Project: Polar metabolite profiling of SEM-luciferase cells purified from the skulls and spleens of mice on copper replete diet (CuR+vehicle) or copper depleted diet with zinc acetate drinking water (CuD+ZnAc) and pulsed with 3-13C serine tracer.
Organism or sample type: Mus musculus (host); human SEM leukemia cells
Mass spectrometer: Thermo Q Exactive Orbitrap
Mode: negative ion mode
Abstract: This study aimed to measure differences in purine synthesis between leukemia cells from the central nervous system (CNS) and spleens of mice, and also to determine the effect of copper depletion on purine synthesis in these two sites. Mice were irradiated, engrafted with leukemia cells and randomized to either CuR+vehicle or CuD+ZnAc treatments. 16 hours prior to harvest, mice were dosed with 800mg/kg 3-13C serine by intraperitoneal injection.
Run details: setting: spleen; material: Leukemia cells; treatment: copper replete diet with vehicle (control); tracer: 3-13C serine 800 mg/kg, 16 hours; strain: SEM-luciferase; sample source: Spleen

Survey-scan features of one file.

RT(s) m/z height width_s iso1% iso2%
938 225.005 2.7e5 28 - -
938 335.009 7.9e4 35 - -
938 216.016 6.2e4 8 - -
938 201.982 6.1e4 32 - -
938 165.031 6.0e4 11 - -
939 271.988 7.0e5 15 10 -
939 215.057 7.5e4 123 - -
941 112.988 4.5e5 11 - -
941 175.017 1.1e5 20 - -
941 337.332 6.7e4 19 - -
941 259.047 6.1e4 8 - -
944 125.900 1.6e5 25 - -
944 177.020 6.9e4 102 - -
944 203.020 6.7e4 15 - -
944 257.925 6.7e4 21 - -
944 286.920 6.4e4 24 - -
945 408.005 1.2e5 20 - -
945 350.862 9.9e4 60 - -
946 241.036 8.6e4 79 - -
946 444.966 6.8e4 15 - -
946 217.109 6.4e4 30 - -
946 130.999 6.0e4 48 - -
948 112.988 4.1e5 7 - -
949 137.044 6.6e4 33 - -
949 103.040 6.3e4 48 - -
950 125.900 1.5e5 8 - -
950 395.950 9.5e4 14 - -
950 95.025 6.4e4 22 - -
950 166.999 6.2e4 51 - -
951 111.009 1.6e6 58 - -
951 80.965 1.4e6 19 - -
951 127.004 1.3e6 46 - -
951 129.031 9.6e5 38 - -
951 112.988 4.3e5 24 - -
951 155.072 7.3e4 55 - -
951 139.040 7.0e4 68 - -
951 125.007 6.6e4 12 - -
951 159.103 6.3e4 30 - -
952 197.010 6.6e4 25 - -
952 192.031 6.1e4 90 - -
955 197.996 7.6e4 7 - -
955 126.056 6.5e4 96 - -
956 779.963 1.1e5 26 41 -
956 389.978 7.7e4 24 - -
956 118.023 7.3e4 15 - -
957 313.932 2.5e5 120 - -
957 205.072 6.3e4 58 - -
958 125.900 1.7e5 9 - -
959 116.929 1.2e6 39 - -
959 389.477 2.7e5 26 24 -
961 499.151 6.9e4 54 - -
961 260.993 6.3e4 32 - -
961 203.020 6.1e4 24 - -
962 197.997 1.0e5 15 - -
962 193.036 6.7e4 57 - -
964 285.208 6.1e4 11 - -
965 80.965 1.5e6 6 - -
965 169.016 9.2e4 65 - -
965 233.031 7.5e4 13 - -
965 172.026 7.5e4 104 - -
965 108.004 6.7e4 45 - -
965 309.173 6.5e4 14 - -
967 363.978 2.2e6 19 13 5
967 261.967 2.3e5 21 - -
969 125.900 1.7e5 20 - -
969 276.932 7.5e4 92 - -
969 137.044 6.2e4 84 - -
969 74.007 6.0e4 18 - -
970 89.025 1.1e6 58 - -
970 353.976 1.1e5 22 - -
971 175.019 8.3e4 6 - -
971 570.999 7.2e4 53 - -
971 91.030 6.9e4 40 - -
971 287.954 6.1e4 17 - -
972 80.965 1.2e6 15 - -
972 231.975 1.8e5 22 - -
972 194.953 6.0e4 19 - -
974 381.989 2.3e5 20 - -
974 406.904 1.5e5 74 - -
974 210.932 9.1e4 76 - -
974 111.028 6.5e4 15 - -
974 444.949 6.3e4 15 - -
976 206.164 6.4e4 21 - -
977 208.935 1.5e5 110 - -
977 178.015 7.1e4 27 - -
977 210.041 6.7e4 34 - -
977 118.023 6.4e4 52 - -
977 257.926 6.2e4 27 - -
978 112.988 3.4e5 9 - -
978 405.033 9.0e4 14 - -
978 336.900 6.7e4 66 - -
980 116.072 7.6e4 32 - -
983 235.954 3.0e5 125 - -
984 125.900 2.0e5 28 - -
985 286.913 7.6e4 64 - -
992 197.997 9.4e4 31 - -
996 85.005 3.9e5 9 - -
998 299.881 6.7e4 44 - -
1000 240.052 6.2e4 82 - -
1002 127.004 1.1e6 12 - -
1002 94.978 7.3e4 45 - -
1002 95.014 6.4e4 9 - -
1002 253.218 6.1e4 33 - -
1003 89.025 9.6e5 11 - -
1003 425.972 9.3e4 21 - -
1003 286.920 7.9e4 55 - -
1003 165.031 6.4e4 72 - -
1004 125.900 2.0e5 17 - -
1004 122.034 7.4e4 41 - -
1007 401.961 8.0e4 19 - -
1008 136.863 7.6e4 57 - -
1010 127.004 1.1e6 6 - -
1010 216.910 6.0e4 38 - -
1011 112.988 4.1e5 14 - -
1011 125.900 2.2e5 8 - -
1014 127.004 1.2e6 14 - -
1014 89.025 9.9e5 27 - -
1014 201.982 7.2e4 54 - -
1014 259.047 6.4e4 23 - -
1014 249.150 6.0e4 14 - -
1015 112.988 3.8e5 7 - -
1016 285.208 7.5e4 25 - -
1017 106.041 3.1e5 5 - -
1020 80.965 1.3e6 20 - -
1020 228.161 6.2e4 27 - -
1021 125.900 2.1e5 15 - -
1021 139.976 6.2e4 47 - -
1027 125.900 2.0e5 17 - -
1028 114.936 6.7e4 13 - -
1036 127.004 1.1e6 17 - -
1038 80.965 1.4e6 11 - -
1045 100.986 1.0e6 7 - -
